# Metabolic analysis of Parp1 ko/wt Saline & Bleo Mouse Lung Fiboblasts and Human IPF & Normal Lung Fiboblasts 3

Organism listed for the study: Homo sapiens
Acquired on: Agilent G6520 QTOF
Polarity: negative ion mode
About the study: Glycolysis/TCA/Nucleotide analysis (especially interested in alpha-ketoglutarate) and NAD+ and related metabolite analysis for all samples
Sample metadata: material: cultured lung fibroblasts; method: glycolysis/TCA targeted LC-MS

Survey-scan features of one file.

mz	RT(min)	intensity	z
603.958	0.14	1.0e3	-
357.932	0.16	9.0e2	-
210.929	0.16	7.0e2	-
263.049	0.19	8.7e2	-
195.028	0.19	6.6e2	-
121.037	0.21	1.0e3	-
274.055	0.21	8.2e2	-
1006.977	0.21	6.1e2	-
199.171	0.21	5.9e2	-
241.218	0.29	1.6e3	-
176.046	0.32	1.1e3	-
177.041	0.32	7.0e2	-
357.930	0.34	1.0e3	-
121.034	0.34	1.0e3	-
305.019	0.34	9.7e2	-
242.177	0.34	6.0e2	-
828.992	0.37	7.4e2	-
984.995	0.37	6.4e2	-
693.971	0.39	1.3e3	-
387.014	0.39	6.4e2	-
1010.018	0.42	7.1e2	-
263.053	0.46	9.4e2	-
1046.006	0.47	8.7e2	-
150.934	0.47	8.1e2	-
347.009	0.47	6.9e2	-
298.999	0.49	7.2e2	-
223.021	0.49	6.9e2	-
118.970	0.49	6.8e2	-
469.941	0.49	6.4e2	-
156.989	0.49	6.2e2	-
242.172	0.49	6.2e2	-
481.961	0.52	8.0e2	-
183.004	0.54	9.7e2	-
235.175	0.54	8.3e2	-
271.083	0.54	7.3e2	-
1005.004	0.54	7.1e2	-
262.062	0.54	6.4e2	-
269.247	0.56	7.5e2	-
1034.990	0.56	7.4e2	-
208.069	0.57	1.1e3	-
271.086	0.57	6.3e2	-
274.050	0.59	1.0e3	-
210.931	0.59	7.7e2	-
136.890	0.59	7.5e2	-
897.017	0.61	9.4e2	-
725.505	0.61	6.2e2	-
192.957	0.62	6.1e2	-
298.997	0.64	7.3e2	-
968.993	0.67	6.7e2	-
250.038	0.67	6.6e2	-
177.037	0.67	6.3e2	-
1007.994	0.69	9.1e2	-
469.943	0.69	7.1e2	-
232.922	0.69	7.1e2	-
985.001	0.69	6.1e2	-
262.061	0.74	5.9e2	-
121.032	0.77	1.2e3	-
271.082	0.77	6.5e2	-
210.928	0.81	8.6e2	-
173.958	0.82	5.9e2	-
263.051	0.84	1.1e3	-
299.002	0.84	9.4e2	-
171.102	0.84	8.6e2	-
130.084	0.84	8.2e2	-
969.009	0.84	7.5e2	-
305.020	0.86	1.0e3	-
241.216	0.87	1.7e3	-
1046.007	0.87	1.0e3	-
968.992	0.87	8.3e2	-
201.039	0.87	6.3e2	-
984.989	0.87	6.3e2	-
279.233	0.89	6.4e2	-
121.034	0.91	1.1e3	-
199.167	0.91	6.6e2	-
305.246	0.91	6.1e2	-
280.980	0.91	5.9e2	-
176.990	0.92	1.2e3	-
235.177	0.92	8.6e2	-
345.008	0.92	6.7e2	-
279.230	0.94	8.1e2	-
1008.007	0.96	1.2e3	-
796.020	0.99	1.1e3	-
174.988	1.01	7.1e2	-
177.037	1.01	6.9e2	-
723.491	1.01	6.3e2	-
345.086	1.01	5.9e2	-
271.087	1.02	5.9e2	-
269.247	1.04	9.2e2	-
1006.978	1.04	7.8e2	-
724.493	1.04	6.9e2	-
248.043	1.06	1.4e3	-
999.016	1.06	1.0e3	-
232.925	1.09	7.4e2	-
279.233	1.14	7.9e2	-
593.977	1.14	7.0e2	-
177.042	1.16	6.5e2	-
709.938	1.16	5.9e2	-
357.927	1.17	9.9e2	-
249.975	1.17	5.8e2	-
151.049	1.19	8.6e2	-
